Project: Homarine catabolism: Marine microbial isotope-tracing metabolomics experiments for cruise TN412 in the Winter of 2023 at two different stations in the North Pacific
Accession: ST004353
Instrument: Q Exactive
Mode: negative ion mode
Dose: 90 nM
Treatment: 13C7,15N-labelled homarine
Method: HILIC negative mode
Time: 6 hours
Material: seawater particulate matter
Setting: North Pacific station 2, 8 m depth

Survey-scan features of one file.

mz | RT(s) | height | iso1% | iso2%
202.073 | 39 | 6.5e4 | - | -
212.018 | 40 | 4.3e4 | - | -
272.019 | 40 | 4.1e4 | - | -
203.093 | 41 | 7.4e4 | - | -
164.082 | 41 | 7.1e4 | - | -
212.132 | 42 | 4.3e4 | - | -
312.012 | 44 | 1.1e5 | - | -
124.051 | 45 | 3.7e5 | - | -
111.055 | 45 | 3.2e5 | - | -
95.024 | 45 | 3.0e5 | - | -
138.066 | 45 | 2.1e5 | - | -
134.071 | 45 | 2.0e5 | - | -
104.024 | 45 | 1.0e5 | - | -
125.035 | 45 | 9.9e4 | - | -
98.035 | 45 | 9.1e4 | - | -
838.057 | 45 | 7.6e4 | - | -
648.119 | 45 | 6.6e4 | - | -
61.998 | 46 | 1.2e5 | - | -
94.040 | 46 | 7.5e4 | - | -
145.978 | 46 | 4.1e4 | - | -
114.935 | 47 | 8.3e4 | - | -
158.934 | 47 | 5.4e4 | - | -
101.980 | 47 | 4.6e4 | - | -
249.970 | 48 | 1.3e5 | - | -
235.121 | 48 | 6.1e4 | - | -
269.928 | 48 | 5.8e4 | - | -
61.001 | 48 | 4.5e5 | - | -
213.074 | 48 | 1.8e5 | - | -
102.989 | 48 | 4.5e4 | - | -
96.976 | 48 | 4.5e4 | - | -
108.019 | 49 | 1.6e5 | - | -
633.796 | 50 | 7.9e4 | - | -
272.019 | 50 | 4.7e4 | - | -
71.013 | 50 | 4.4e4 | - | -
114.935 | 52 | 5.5e4 | - | -
61.036 | 53 | 9.9e4 | - | -
417.976 | 54 | 5.2e4 | - | -
140.046 | 54 | 4.2e4 | - | -
758.752 | 54 | 4.1e4 | - | -
93.045 | 55 | 5.2e4 | - | -
168.049 | 55 | 4.4e4 | - | -
109.941 | 56 | 7.0e4 | - | -
188.057 | 56 | 6.2e4 | - | -
95.060 | 56 | 5.9e4 | - | -
148.051 | 57 | 3.4e5 | - | -
173.083 | 57 | 1.5e5 | - | -
161.046 | 57 | 1.1e5 | - | -
151.062 | 57 | 5.2e4 | - | -
119.035 | 57 | 4.9e4 | - | -
61.017 | 58 | 3.2e5 | - | -
174.067 | 58 | 8.1e4 | - | -
176.082 | 58 | 7.4e4 | - | -
203.093 | 58 | 5.7e4 | - | -
243.100 | 58 | 4.9e4 | - | -
120.019 | 58 | 4.6e4 | - | -
101.988 | 59 | 4.7e4 | - | -
102.989 | 59 | 4.4e4 | - | -
133.040 | 60 | 1.2e5 | - | -
156.056 | 60 | 9.4e4 | - | -
211.912 | 60 | 7.2e4 | - | -
686.277 | 60 | 6.2e4 | - | -
117.045 | 60 | 6.0e4 | - | -
110.024 | 60 | 5.1e4 | - | -
166.061 | 60 | 4.9e4 | - | -
147.030 | 60 | 4.2e4 | - | -
115.003 | 60 | 6.4e4 | - | -
146.035 | 61 | 9.9e4 | - | -
123.067 | 61 | 7.0e4 | - | -
139.050 | 61 | 6.3e4 | - | -
164.046 | 61 | 4.6e4 | - | -
633.295 | 62 | 6.4e4 | - | -
215.009 | 62 | 5.9e4 | - | -
601.805 | 63 | 8.9e4 | - | -
108.039 | 63 | 6.3e4 | - | -
71.013 | 63 | 5.8e4 | - | -
483.948 | 63 | 5.1e4 | - | -
135.030 | 65 | 6.5e4 | - | -
112.984 | 65 | 4.4e4 | - | -
93.008 | 66 | 1.7e5 | - | -
133.059 | 66 | 1.0e5 | - | -
148.062 | 66 | 7.7e4 | - | -
191.093 | 66 | 7.4e4 | - | -
152.046 | 66 | 6.6e4 | - | -
196.062 | 66 | 5.6e4 | - | -
146.054 | 66 | 5.1e4 | - | -
87.019 | 66 | 4.2e4 | - | -
61.004 | 67 | 7.9e4 | - | -
127.050 | 67 | 6.4e4 | - | -
707.770 | 68 | 7.1e4 | - | -
200.057 | 68 | 4.3e4 | - | -
96.976 | 68 | 4.1e4 | - | -
185.083 | 69 | 8.0e4 | - | -
134.059 | 69 | 4.5e4 | - | -
61.001 | 70 | 2.7e5 | - | -
211.912 | 70 | 4.5e4 | - | -
61.018 | 72 | 1.4e5 | - | -
168.049 | 72 | 5.1e4 | - | -
789.403 | 72 | 4.2e4 | - | -
256.236 | 72 | 1.4e5 | - | -
61.036 | 72 | 8.6e4 | - | -
666.781 | 72 | 5.5e4 | - | -
212.017 | 72 | 4.4e4 | - | -
87.008 | 73 | 5.7e4 | - | -
135.970 | 73 | 5.4e4 | - | -
114.935 | 76 | 6.2e4 | - | -
696.773 | 76 | 4.6e4 | - | -
426.968 | 77 | 9.3e4 | - | -
547.829 | 77 | 5.3e4 | - | -
802.739 | 77 | 4.9e4 | - | -
89.023 | 78 | 6.8e4 | - | -
265.148 | 78 | 6.2e4 | - | -
365.061 | 78 | 4.4e4 | - | -
139.050 | 78 | 4.3e4 | - | -
877.709 | 78 | 4.1e4 | - | -
732.093 | 79 | 7.3e4 | - | -
298.943 | 80 | 2.6e5 | - | -
146.071 | 81 | 1.9e5 | - | -
351.045 | 81 | 1.4e5 | - | -
84.044 | 81 | 1.3e5 | - | -
104.024 | 81 | 1.2e5 | - | -
152.046 | 81 | 7.8e4 | - | -
140.046 | 81 | 7.2e4 | - | -
120.019 | 81 | 6.9e4 | - | -
166.062 | 81 | 6.3e4 | - | -
123.019 | 81 | 5.1e4 | - | -
78.918 | 81 | 5.1e4 | - | -
119.048 | 81 | 4.2e4 | - | -
61.017 | 82 | 1.2e5 | - | -
196.063 | 82 | 4.3e4 | - | -
61.004 | 83 | 4.9e4 | - | -
301.048 | 83 | 1.2e5 | - | -
683.440 | 83 | 7.9e4 | - | -
508.837 | 83 | 4.2e4 | - | -
275.202 | 84 | 8.3e4 | - | -
251.202 | 84 | 7.6e4 | - | -
387.170 | 84 | 5.9e4 | - | -
287.033 | 84 | 5.0e4 | - | -
85.040 | 84 | 4.3e4 | - | -
247.170 | 85 | 2.6e5 | - | -
227.202 | 85 | 2.5e5 | - | -
309.171 | 85 | 1.7e5 | - | -
273.186 | 85 | 1.7e5 | - | -
289.181 | 85 | 8.8e4 | - | -
114.935 | 85 | 7.3e4 | - | -
272.019 | 85 | 6.9e4 | - | -
221.154 | 85 | 6.4e4 | - | -
61.115 | 86 | 1.8e5 | - | -
294.179 | 86 | 1.8e5 | - | -
176.082 | 86 | 6.2e4 | - | -
118.941 | 86 | 5.4e4 | - | -
601.805 | 86 | 4.9e4 | - | -
212.876 | 86 | 4.8e4 | - | -
237.035 | 87 | 1.3e5 | - | -
188.094 | 87 | 7.0e4 | - | -
239.129 | 87 | 6.2e4 | - | -
199.170 | 88 | 3.0e5 | - | -
225.186 | 88 | 1.2e5 | - | -
162.067 | 89 | 2.3e5 | - | -
177.078 | 89 | 2.2e5 | - | -
172.062 | 89 | 2.1e5 | - | -
116.024 | 89 | 1.8e5 | - | -
135.067 | 89 | 1.6e5 | - | -
160.051 | 89 | 1.3e5 | - | -
202.073 | 89 | 1.1e5 | - | -
183.067 | 89 | 1.1e5 | - | -
203.093 | 89 | 8.6e4 | - | -
204.088 | 89 | 8.2e4 | - | -
142.040 | 89 | 7.5e4 | - | -
212.132 | 89 | 6.7e4 | - | -
95.979 | 89 | 6.4e4 | - | -
201.078 | 89 | 6.4e4 | - | -
236.105 | 89 | 6.1e4 | - | -
124.971 | 89 | 6.0e4 | - | -
117.045 | 89 | 6.0e4 | - | -
76.003 | 89 | 5.5e4 | - | -
146.054 | 89 | 5.3e4 | - | -
140.046 | 89 | 4.5e4 | - | -
187.073 | 89 | 4.4e4 | - | -
115.050 | 89 | 4.3e4 | - | -
151.062 | 89 | 4.3e4 | - | -
133.051 | 90 | 4.8e5 | - | -
134.035 | 90 | 3.4e5 | - | -
65.997 | 90 | 3.0e5 | - | -
76.987 | 90 | 2.5e5 | - | -
225.089 | 90 | 9.8e4 | - | -
210.078 | 90 | 8.8e4 | - | -
160.062 | 90 | 8.1e4 | - | -
61.027 | 90 | 8.0e4 | - | -
239.105 | 90 | 5.0e4 | - | -
228.205 | 90 | 5.0e4 | - | -
127.050 | 90 | 4.8e4 | - | -
150.030 | 90 | 4.7e4 | - | -
72.992 | 90 | 4.5e4 | - | -
71.013 | 90 | 4.1e4 | - | -
96.987 | 91 | 2.5e5 | - | -
329.128 | 91 | 8.7e4 | - | -
185.154 | 91 | 8.1e4 | - | -
200.173 | 91 | 6.6e4 | - | -
377.983 | 92 | 9.5e4 | - | -
212.017 | 92 | 6.6e4 | - | -
401.088 | 92 | 5.2e4 | - | -
164.046 | 92 | 4.7e4 | - | -
84.008 | 93 | 1.0e5 | - | -
148.112 | 93 | 5.7e4 | - | -
80.916 | 93 | 5.3e4 | - | -
121.059 | 93 | 4.7e4 | - | -
162.982 | 93 | 2.9e5 | - | -
118.991 | 93 | 1.9e5 | - | -
214.080 | 94 | 2.2e5 | - | -
378.887 | 94 | 5.2e4 | - | -
473.283 | 94 | 4.7e4 | - | -
140.977 | 95 | 4.4e5 | - | -
171.138 | 95 | 4.1e5 | - | -
147.030 | 95 | 6.2e4 | - | -
449.203 | 95 | 5.8e4 | - | -
283.630 | 95 | 4.6e4 | - | -
212.876 | 95 | 4.6e4 | - | -
61.017 | 96 | 3.8e5 | - | -
116.927 | 96 | 2.8e5 | - | -
211.912 | 96 | 6.3e4 | - | -
283.638 | 96 | 5.6e4 | - | -
61.036 | 97 | 7.4e4 | - | -
225.113 | 97 | 5.6e4 | - | -
215.009 | 97 | 4.6e4 | - | -
115.039 | 97 | 4.5e4 | - | -
173.118 | 99 | 1.0e5 | - | -
211.277 | 99 | 5.3e4 | - | -
61.001 | 100 | 4.1e5 | - | -
199.043 | 100 | 9.7e4 | - | -
196.170 | 100 | 6.8e4 | - | -
169.051 | 100 | 5.1e4 | - | -
119.060 | 101 | 1.3e5 | - | -
199.134 | 101 | 5.0e4 | - | -
184.007 | 101 | 5.0e4 | - | -
114.935 | 102 | 6.7e4 | - | -
188.057 | 102 | 5.4e4 | - | -
96.976 | 102 | 4.6e4 | - | -
199.098 | 103 | 5.1e4 | - | -
177.091 | 103 | 1.1e5 | - | -
191.093 | 103 | 8.2e4 | - | -
174.067 | 103 | 5.6e4 | - | -
271.086 | 103 | 5.3e4 | - | -
239.140 | 103 | 5.0e4 | - | -
228.089 | 103 | 5.0e4 | - | -
201.089 | 103 | 4.1e4 | - | -
76.003 | 105 | 5.9e4 | - | -
319.140 | 106 | 2.8e5 | 18 | -
135.030 | 106 | 6.1e4 | - | -
173.022 | 106 | 6.1e4 | - | -
295.405 | 106 | 5.9e4 | - | -
93.045 | 106 | 5.0e4 | - | -
138.066 | 107 | 2.2e5 | - | -
179.034 | 107 | 7.5e4 | - | -
196.062 | 107 | 5.8e4 | - | -
211.073 | 107 | 4.7e4 | - | -
182.046 | 107 | 4.3e4 | - | -
61.001 | 108 | 1.6e5 | - | -
151.062 | 108 | 7.7e4 | - | -
120.019 | 108 | 6.8e4 | - | -
164.046 | 108 | 5.5e4 | - | -
117.045 | 108 | 5.2e4 | - | -
170.996 | 108 | 4.8e4 | - | -
218.105 | 108 | 4.2e4 | - | -
507.836 | 108 | 4.2e4 | - | -
160.084 | 109 | 6.5e4 | - | -
613.800 | 109 | 5.4e4 | - | -
187.133 | 109 | 4.7e4 | - | -
214.968 | 110 | 2.0e5 | - | -
119.049 | 110 | 5.7e4 | - | -
216.965 | 110 | 5.3e4 | - | -
87.008 | 110 | 4.9e4 | - | -
149.082 | 110 | 4.9e4 | - | -
96.976 | 110 | 4.8e4 | - | -
150.030 | 111 | 5.5e4 | - | -
159.007 | 111 | 5.4e4 | - | -
197.082 | 111 | 4.7e4 | - | -
250.037 | 111 | 4.5e4 | - | -
160.087 | 112 | 1.1e5 | - | -
165.019 | 112 | 6.2e4 | - | -
151.039 | 112 | 4.3e4 | - | -
295.405 | 113 | 4.5e4 | - | -
129.091 | 115 | 3.1e5 | - | -
201.149 | 115 | 5.6e4 | - | -
441.864 | 115 | 5.6e4 | - | -
135.044 | 115 | 5.2e4 | - | -
61.037 | 115 | 4.7e4 | - | -
148.112 | 116 | 4.1e4 | - | -
179.057 | 117 | 4.3e4 | - | -
136.051 | 118 | 4.5e5 | - | -
95.024 | 118 | 3.1e5 | - | -
76.987 | 118 | 2.1e5 | - | -
97.040 | 118 | 2.0e5 | - | -
69.008 | 118 | 1.7e5 | - | -
79.029 | 118 | 1.2e5 | - | -
98.035 | 118 | 1.1e5 | - | -
104.024 | 118 | 9.4e4 | - | -
94.040 | 118 | 8.4e4 | - | -
137.046 | 118 | 7.3e4 | - | -
94.004 | 118 | 6.7e4 | - | -
96.008 | 118 | 6.5e4 | - | -
166.062 | 118 | 6.5e4 | - | -
110.024 | 118 | 5.5e4 | - | -
93.045 | 118 | 5.5e4 | - | -
145.086 | 119 | 1.1e5 | - | -
242.176 | 119 | 1.0e5 | - | -
185.027 | 119 | 7.5e4 | - | -
171.102 | 120 | 1.4e5 | - | -
112.985 | 120 | 7.7e4 | - | -
173.118 | 120 | 4.5e4 | - | -
178.073 | 120 | 4.3e4 | - | -
241.084 | 120 | 4.3e4 | - | -
61.017 | 121 | 4.0e5 | - | -
214.082 | 121 | 1.3e5 | - | -
227.092 | 121 | 5.1e4 | - | -
118.941 | 121 | 4.7e4 | - | -
143.035 | 122 | 7.0e4 | - | -
146.024 | 122 | 5.2e4 | - | -
112.039 | 122 | 5.2e4 | - | -
215.093 | 122 | 4.8e4 | - | -
115.050 | 122 | 4.5e4 | - | -
130.040 | 123 | 4.9e5 | - | -
149.046 | 123 | 1.9e5 | - | -
188.057 | 123 | 9.1e4 | - | -
174.067 | 123 | 7.7e4 | - | -
117.020 | 123 | 7.5e4 | - | -
176.082 | 123 | 7.2e4 | - | -
252.100 | 123 | 6.9e4 | - | -
155.035 | 123 | 6.7e4 | - | -
138.030 | 123 | 6.7e4 | - | -
119.035 | 123 | 6.4e4 | - | -
164.046 | 123 | 6.1e4 | - | -
159.030 | 123 | 6.0e4 | - | -
239.105 | 123 | 6.0e4 | - | -
147.030 | 123 | 5.9e4 | - | -
146.054 | 123 | 4.9e4 | - | -
152.082 | 123 | 4.7e4 | - | -
189.089 | 123 | 4.1e4 | - | -
179.034 | 123 | 7.5e4 | - | -
117.045 | 123 | 6.7e4 | - | -
187.073 | 123 | 4.5e4 | - | -
218.105 | 123 | 4.1e4 | - | -
123.055 | 125 | 4.1e5 | - | -
190.073 | 125 | 1.2e5 | - | -
84.019 | 125 | 1.0e5 | - | -
188.094 | 125 | 8.0e4 | - | -
196.062 | 125 | 6.3e4 | - | -
149.082 | 125 | 5.4e4 | - | -
200.057 | 125 | 5.1e4 | - | -
163.062 | 126 | 4.5e5 | - | -
118.040 | 126 | 4.3e5 | - | -
157.051 | 126 | 4.0e5 | - | -
147.067 | 126 | 3.8e5 | - | -
159.067 | 126 | 3.4e5 | - | -
124.051 | 126 | 3.2e5 | - | -
122.035 | 126 | 3.2e5 | - | -
186.078 | 126 | 2.5e5 | - | -
162.067 | 126 | 2.2e5 | - | -
116.024 | 126 | 2.2e5 | - | -
146.071 | 126 | 2.2e5 | - | -
144.056 | 126 | 2.2e5 | - | -
175.062 | 126 | 2.1e5 | - | -
135.067 | 126 | 1.9e5 | - | -
177.078 | 126 | 1.9e5 | - | -
89.013 | 126 | 1.7e5 | - | -
121.040 | 126 | 1.7e5 | - | -
93.008 | 126 | 1.7e5 | - | -
198.078 | 126 | 1.7e5 | - | -
189.078 | 126 | 1.6e5 | - | -
119.060 | 126 | 1.6e5 | - | -
300.182 | 126 | 1.5e5 | - | -
161.083 | 126 | 1.4e5 | - | -
187.062 | 126 | 1.4e5 | - | -
133.040 | 126 | 1.3e5 | - | -
224.985 | 126 | 1.3e5 | - | -
162.078 | 126 | 1.2e5 | - | -
185.083 | 126 | 1.2e5 | - | -
135.055 | 126 | 1.2e5 | - | -
174.078 | 126 | 1.1e5 | - | -
148.062 | 126 | 1.0e5 | - | -
94.029 | 126 | 1.0e5 | - | -
202.073 | 126 | 9.8e4 | - | -
184.062 | 126 | 9.8e4 | - | -
142.040 | 126 | 9.0e4 | - | -
119.024 | 126 | 8.8e4 | - | -
164.082 | 126 | 8.8e4 | - | -
139.050 | 126 | 7.3e4 | - | -
204.089 | 126 | 6.4e4 | - | -
199.073 | 126 | 6.1e4 | - | -
146.046 | 126 | 6.1e4 | - | -
203.093 | 126 | 6.0e4 | - | -
230.105 | 126 | 5.8e4 | - | -
243.100 | 126 | 5.2e4 | - | -
255.100 | 126 | 4.6e4 | - | -
139.062 | 126 | 4.6e4 | - | -
193.108 | 127 | 1.1e5 | - | -
199.007 | 127 | 9.8e4 | - | -
654.787 | 127 | 5.7e4 | - | -
199.170 | 127 | 5.6e4 | - | -
375.130 | 127 | 4.9e4 | - | -
179.038 | 128 | 2.4e5 | - | -
